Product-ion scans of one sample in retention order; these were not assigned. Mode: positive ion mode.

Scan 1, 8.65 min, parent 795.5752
375.252:100 376.254:28 377.259:2 443.314:36 444.321:9 461.328:8

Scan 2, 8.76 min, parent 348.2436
112.029:16 219.215:7 230.138:6 237.224:17 293.180:14 311.193:28 311.255:9 329.203:26 330.206:6 348.246:100

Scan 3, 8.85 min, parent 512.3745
104.107:7 230.139:20 311.192:29 329.201:7 341.306:22 348.245:100 348.747:49 349.247:11 510.394:21 512.376:19

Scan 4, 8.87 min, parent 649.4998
319.224:2 321.242:100 322.248:27 322.273:41 323.270:3 351.251:27 352.256:3 646.435:2 647.450:5

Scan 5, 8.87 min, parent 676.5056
311.193:2 348.245:15 348.745:8 349.247:2 351.252:100 352.256:15 512.373:10 512.877:7

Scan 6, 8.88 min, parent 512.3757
230.140:9 311.193:21 329.199:10 341.307:82 342.310:22 348.245:100 348.747:35 349.248:10 510.392:11 512.379:13

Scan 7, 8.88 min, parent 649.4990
319.222:4 321.241:100 322.272:52 323.239:4 323.280:9 351.255:31 352.254:6 646.434:6 647.333:4 647.442:6

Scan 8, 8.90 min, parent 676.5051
311.189:3 348.244:15 348.748:5 351.252:100 352.257:15 512.374:9 512.877:9

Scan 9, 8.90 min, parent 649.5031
317.178:5 321.242:100 322.246:25 322.274:52 323.266:12 351.251:38 352.258:7 646.439:10 647.399:12 647.450:15

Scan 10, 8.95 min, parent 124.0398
123.055:13 123.076:4 123.092:8 124.004:4 124.040:100 124.088:50

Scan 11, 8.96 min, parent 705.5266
184.077:4 351.253:54 352.255:13 361.254:12 361.754:6 374.262:4 377.269:100 378.269:20 525.383:5 538.389:6

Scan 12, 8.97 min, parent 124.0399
84.961:4 124.040:100

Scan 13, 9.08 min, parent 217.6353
81.069:16 95.085:13 123.118:16 131.003:41 149.013:43 161.132:13 167.024:27 197.122:100 206.126:71 215.135:10

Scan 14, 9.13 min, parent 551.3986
131.002:6 197.123:9 206.128:8 243.146:5 319.195:7 337.207:22 374.260:100 374.762:46 375.264:12 551.400:14

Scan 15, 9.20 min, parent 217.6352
81.070:13 93.069:5 95.087:12 107.087:5 131.003:25 149.015:38 167.022:11 197.121:89 206.098:6 206.128:100

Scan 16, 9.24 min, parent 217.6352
81.069:10 95.084:11 109.103:9 131.004:50 149.013:63 163.148:11 167.022:25 185.045:9 197.123:89 206.127:100

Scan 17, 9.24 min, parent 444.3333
90.055:100 133.103:11 155.012:10 183.040:13 215.185:11 377.270:15 378.273:11 428.321:11 442.391:34 444.339:18

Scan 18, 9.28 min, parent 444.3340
90.055:100 155.012:22 182.084:23 377.270:28 427.324:20 429.330:12 441.301:12 442.297:30 442.386:44 444.333:20

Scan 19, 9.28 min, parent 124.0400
123.050:7 123.090:2 123.114:5 124.040:100 124.086:43

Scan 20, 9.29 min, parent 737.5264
263.239:28 335.169:40 377.269:48 378.271:100 379.276:86 380.275:22 383.248:51 383.748:21 560.387:31 560.884:24

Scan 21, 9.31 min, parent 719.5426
337.211:7 365.269:23 366.273:12 368.263:12 374.262:22 374.763:10 377.268:100 378.271:23 545.399:17 545.898:9

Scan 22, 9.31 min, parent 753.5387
135.013:17 222.127:32 374.260:32 374.763:15 399.268:100 399.771:42 576.408:59 576.905:36 577.411:20 733.493:16

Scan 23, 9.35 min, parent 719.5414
337.208:4 365.268:25 366.269:7 368.258:7 377.268:100 378.274:19 379.279:3 545.399:7 545.906:4 717.493:4

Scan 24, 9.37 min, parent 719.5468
184.074:5 319.199:5 365.271:35 374.266:8 377.269:100 378.273:29 545.408:9 545.900:5 717.467:5 717.522:5

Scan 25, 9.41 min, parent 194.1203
131.002:17 135.044:29 135.148:4 149.105:7 151.088:10 194.118:100

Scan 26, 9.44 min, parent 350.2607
112.029:27 121.034:13 131.003:7 149.012:5 223.049:7 231.148:10 313.269:11 331.216:15 348.260:12 350.261:100

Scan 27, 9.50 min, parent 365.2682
107.051:5 167.020:4 190.126:5 206.082:4 295.222:4 327.251:5 335.189:4 363.245:13 363.287:8 365.269:100

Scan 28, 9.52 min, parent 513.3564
112.029:6 142.028:100 238.222:6 262.154:7 288.169:6 350.260:13 350.760:10 369.353:10 511.342:45 513.358:72

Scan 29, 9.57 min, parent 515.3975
112.030:7 223.051:10 231.145:18 313.209:10 331.219:16 350.261:100 350.762:36 387.247:8 513.354:18 515.397:22

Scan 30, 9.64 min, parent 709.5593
353.268:100 354.272:17 355.275:3 363.268:2 377.271:9 379.283:93 380.286:18 381.289:5 528.411:2 541.410:2

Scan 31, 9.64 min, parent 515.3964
142.029:21 223.053:13 231.149:19 313.209:18 331.219:18 350.261:100 350.763:50 351.267:25 359.263:13 513.357:89

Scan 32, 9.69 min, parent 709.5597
353.269:100 354.272:21 355.276:2 363.270:7 363.772:2 379.285:86 380.288:21 381.291:3 528.409:3 541.411:2

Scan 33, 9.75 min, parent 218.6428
81.070:13 93.068:8 112.994:9 123.121:15 125.098:9 131.001:17 149.012:52 167.027:25 207.138:100 217.104:23

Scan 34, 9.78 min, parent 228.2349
83.087:5 84.084:8 85.100:7 137.960:5 144.008:5 158.970:7 177.954:8 186.105:5 193.161:9 228.236:100

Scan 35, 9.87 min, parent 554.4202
112.028:3 244.154:14 321.213:6 339.222:18 340.224:4 357.236:6 376.276:100 376.778:44 377.278:10 554.423:19

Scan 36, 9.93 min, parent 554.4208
207.136:4 244.153:11 321.212:7 339.222:24 357.231:6 376.275:100 376.776:43 377.280:9 395.250:5 554.423:27

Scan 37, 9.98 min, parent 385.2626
135.116:62 149.132:25 151.143:37 231.013:28 245.036:52 265.257:100 340.290:28 355.199:39 364.263:30 385.262:27

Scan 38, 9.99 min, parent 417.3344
166.090:4 171.138:100 247.244:6 265.249:8 283.257:4 339.297:10 357.305:8 358.308:5 415.105:5 415.281:6

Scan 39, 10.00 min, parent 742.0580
265.255:44 379.284:38 380.285:87 381.293:100 382.290:47 385.263:61 385.764:40 563.408:56 563.910:41 564.410:57

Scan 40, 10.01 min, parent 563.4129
233.009:32 265.251:42 384.265:53 385.261:100 385.763:69 386.262:56 413.222:58 560.411:57 561.414:97 563.421:48

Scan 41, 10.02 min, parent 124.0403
96.046:5 124.041:100

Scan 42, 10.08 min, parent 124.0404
116.972:5 124.040:100

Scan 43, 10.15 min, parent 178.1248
91.056:7 111.041:10 119.050:16 121.080:8 137.095:7 137.922:5 146.073:10 151.029:6 178.126:100

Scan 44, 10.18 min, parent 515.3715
191.108:5 235.130:7 290.187:5 292.195:5 355.774:6 462.280:9 512.363:7 513.295:8 513.357:87 515.366:100

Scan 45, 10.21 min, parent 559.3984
163.155:5 233.195:5 385.271:5 404.250:6 520.901:5 541.383:7 556.368:6 557.383:100 557.455:7 559.393:61

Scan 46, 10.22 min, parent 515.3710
145.107:8 189.126:6 191.105:24 275.212:6 290.190:9 355.226:6 497.343:7 513.283:10 513.358:100 515.373:93

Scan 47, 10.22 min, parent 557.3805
171.118:9 219.096:8 231.177:10 247.171:9 521.442:7 542.380:6 555.337:10 555.370:23 555.424:8 557.383:100

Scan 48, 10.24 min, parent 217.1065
86.095:11 133.932:8 159.088:7 195.026:6 204.141:13 207.131:11 217.106:100

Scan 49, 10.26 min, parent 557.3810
219.102:4 278.158:3 301.211:12 519.411:4 537.387:3 539.360:3 541.389:4 555.368:25 555.436:5 557.382:100

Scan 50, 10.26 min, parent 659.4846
301.213:5 339.284:7 340.294:6 351.226:4 387.334:6 641.479:4 656.454:10 657.473:37 657.533:8 659.486:100

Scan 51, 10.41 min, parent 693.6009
351.289:100 352.292:20 353.289:3 363.289:20 365.305:34 366.307:7 367.312:3 690.445:3 690.491:4 691.510:7

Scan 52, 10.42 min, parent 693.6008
351.249:10 351.288:100 352.290:18 363.288:16 364.291:9 365.308:35 366.307:9 690.523:8 691.463:6 691.507:18

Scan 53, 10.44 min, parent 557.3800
197.085:12 223.065:17 225.043:11 285.007:10 299.065:15 355.073:24 371.105:25 372.106:20 555.366:15 557.382:100

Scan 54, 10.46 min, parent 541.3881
223.066:4 265.254:4 282.283:4 356.071:4 357.066:4 371.103:4 372.101:4 521.426:5 539.374:31 541.386:100

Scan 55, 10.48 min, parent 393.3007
86.095:4 95.081:2 132.102:16 346.293:2 350.340:4 351.319:4 355.264:2 391.307:5 391.365:2 393.300:100

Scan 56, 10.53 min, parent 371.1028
97.104:30 109.099:23 231.144:31 267.002:37 285.017:27 355.074:100 355.267:28 355.309:26 356.069:29 369.361:25

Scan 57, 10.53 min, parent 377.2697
157.017:4 203.015:4 313.227:5 339.189:15 341.301:6 357.210:6 357.280:5 359.318:10 375.283:13 377.268:100

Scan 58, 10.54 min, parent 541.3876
282.282:3 318.216:5 356.074:5 371.105:5 521.419:3 523.380:3 539.321:3 539.370:24 539.423:5 541.386:100

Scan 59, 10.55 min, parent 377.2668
154.969:11 167.013:11 211.022:13 337.169:16 339.178:16 342.217:15 357.195:21 359.077:12 359.339:12 377.265:100

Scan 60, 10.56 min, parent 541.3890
91.057:3 189.128:3 225.046:4 318.225:6 371.105:5 372.109:6 373.099:3 538.355:6 539.372:35 541.387:100

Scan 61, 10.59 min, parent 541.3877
262.156:4 282.283:4 318.222:5 356.066:3 357.071:3 503.409:3 523.382:3 525.393:6 539.373:29 541.388:100

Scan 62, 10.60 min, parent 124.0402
84.043:2 124.040:100

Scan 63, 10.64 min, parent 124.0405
107.056:3 124.040:100

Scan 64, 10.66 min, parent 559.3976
95.086:3 125.097:3 378.285:3 417.290:3 539.457:3 541.389:6 545.427:6 557.383:73 557.452:7 559.396:100

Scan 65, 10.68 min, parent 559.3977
95.084:4 231.173:3 262.150:3 540.378:4 542.389:3 556.387:7 557.306:4 557.383:100 557.455:20 559.397:96

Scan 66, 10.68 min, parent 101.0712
89.007:13 101.072:100

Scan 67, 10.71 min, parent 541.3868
142.076:4 219.142:4 262.154:6 274.196:4 318.219:4 320.230:5 521.417:5 523.381:5 539.370:55 541.386:100

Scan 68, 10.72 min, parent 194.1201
92.966:6 131.954:9 133.106:5 135.043:16 135.077:6 150.083:8 172.986:9 175.113:5 175.148:7 194.121:100

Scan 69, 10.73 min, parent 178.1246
91.056:9 178.124:100

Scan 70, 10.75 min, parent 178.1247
79.056:13 91.059:17 119.051:11 132.104:10 138.109:10 148.973:7 151.125:9 153.938:9 159.117:15 178.126:100

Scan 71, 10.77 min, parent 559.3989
248.104:4 415.349:4 473.362:4 542.462:4 556.350:7 556.399:4 557.307:9 557.380:61 557.457:24 559.396:100

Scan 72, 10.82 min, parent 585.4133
133.103:4 197.084:4 299.111:4 299.144:17 300.143:7 568.411:5 582.375:7 583.396:24 583.479:5 585.416:100

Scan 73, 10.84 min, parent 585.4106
81.069:6 131.085:5 207.101:6 299.146:25 473.315:5 567.482:5 568.402:6 582.380:9 583.391:24 585.415:100

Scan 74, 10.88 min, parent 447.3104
107.085:18 245.226:16 249.179:20 267.212:19 364.220:16 377.750:19 427.355:25 429.339:27 445.344:42 447.315:100

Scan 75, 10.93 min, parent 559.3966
109.104:7 163.151:12 215.184:7 279.230:6 324.152:7 541.435:7 556.380:12 557.381:41 557.460:41 559.399:100

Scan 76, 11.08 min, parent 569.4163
156.141:8 265.287:8 277.224:11 302.224:9 305.141:9 457.385:10 548.539:8 566.446:14 567.395:56 569.419:100

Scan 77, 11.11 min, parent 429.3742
85.099:6 111.120:5 120.081:16 161.139:5 165.060:5 165.094:100 166.099:11 205.121:14 364.709:6 427.307:8

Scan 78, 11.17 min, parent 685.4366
89.057:6 215.154:6 355.268:12 373.269:8 585.488:10 602.396:7 666.505:6 682.498:8 683.489:17 685.436:100

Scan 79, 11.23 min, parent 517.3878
159.113:4 187.149:4 291.229:5 324.268:6 389.351:4 502.397:5 514.359:18 515.223:4 515.371:92 517.386:100

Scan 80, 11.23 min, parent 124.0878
108.051:3 124.088:100

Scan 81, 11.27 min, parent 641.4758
209.121:3 247.172:3 317.214:3 330.253:3 353.918:3 507.886:3 625.482:4 639.462:21 639.531:18 641.474:100

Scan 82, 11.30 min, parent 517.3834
223.153:2 359.304:3 405.299:5 455.341:3 480.282:3 481.300:3 501.397:7 503.410:3 514.354:9 515.370:100

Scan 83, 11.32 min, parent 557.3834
279.230:4 373.099:4 437.166:4 457.295:3 520.404:4 538.414:4 554.376:10 555.344:10 555.401:14 557.387:100

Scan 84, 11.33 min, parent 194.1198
98.975:9 107.051:14 135.046:33 135.090:10 136.048:7 156.089:6 166.981:9 194.122:100

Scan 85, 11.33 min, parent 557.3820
189.166:4 219.101:4 251.206:4 539.451:4 541.460:4 554.386:10 554.877:3 555.342:5 555.399:7 557.383:100

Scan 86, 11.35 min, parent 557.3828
119.090:5 223.067:3 335.220:3 554.376:3 554.546:3 554.877:15 555.355:4 555.398:7 555.444:6 557.384:100

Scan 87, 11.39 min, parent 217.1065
83.090:9 174.960:8 217.106:100

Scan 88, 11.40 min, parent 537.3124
175.109:5 269.121:4 282.273:5 288.170:5 408.323:5 501.399:5 534.375:5 535.363:5 535.400:7 537.312:100

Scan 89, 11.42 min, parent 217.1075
80.948:7 118.090:9 151.944:4 172.119:9 214.853:5 217.107:100

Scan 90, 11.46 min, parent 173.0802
130.060:15 130.935:10 131.051:18 173.081:100

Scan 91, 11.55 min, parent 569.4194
252.275:7 264.270:15 285.315:10 313.265:6 315.204:8 548.541:17 566.396:9 567.265:8 567.404:33 569.419:100

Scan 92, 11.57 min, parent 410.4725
81.072:7 109.101:10 127.110:4 170.019:5 214.062:6 251.203:5 265.246:7 300.170:5 391.349:5 410.470:100

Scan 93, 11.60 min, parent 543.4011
109.070:4 171.012:4 226.169:4 262.155:6 335.321:4 527.415:4 529.418:4 540.503:7 541.386:64 543.405:100

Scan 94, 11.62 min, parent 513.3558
81.073:5 138.071:5 180.086:6 191.104:6 233.161:5 479.394:6 510.487:6 510.549:8 511.570:7 513.358:100

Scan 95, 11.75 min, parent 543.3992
111.118:5 139.075:5 191.108:21 290.187:15 381.273:5 529.427:7 540.530:7 541.311:5 541.388:100 543.402:90

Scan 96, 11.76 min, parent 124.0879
78.033:2 124.088:100

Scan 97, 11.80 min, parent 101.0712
88.505:11 101.072:100

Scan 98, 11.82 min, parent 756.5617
125.000:6 184.076:77 186.137:3 343.279:2 438.251:3 554.395:3 621.421:3 753.474:2 754.524:2 756.561:100

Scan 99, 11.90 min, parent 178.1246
119.050:6 120.005:6 135.090:9 153.940:14 163.131:5 178.127:100

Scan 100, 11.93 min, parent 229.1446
113.058:8 148.072:9 148.091:14 163.960:11 172.088:15 186.104:8 186.965:5 190.097:10 193.159:13 229.144:100

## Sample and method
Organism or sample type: Mus musculus
Instrument: maXis
Sample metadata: time: 11 months; antibiotics: none; health: NASH, HCC, CD8KO; method: reverse phase C18, ESI positive, maXis Impact HD; treatment: high-fat diet; material: feces; genotype: Cd8a knockout; strain: C57Bl/6; extract: ethanol-water (9:1)
Title: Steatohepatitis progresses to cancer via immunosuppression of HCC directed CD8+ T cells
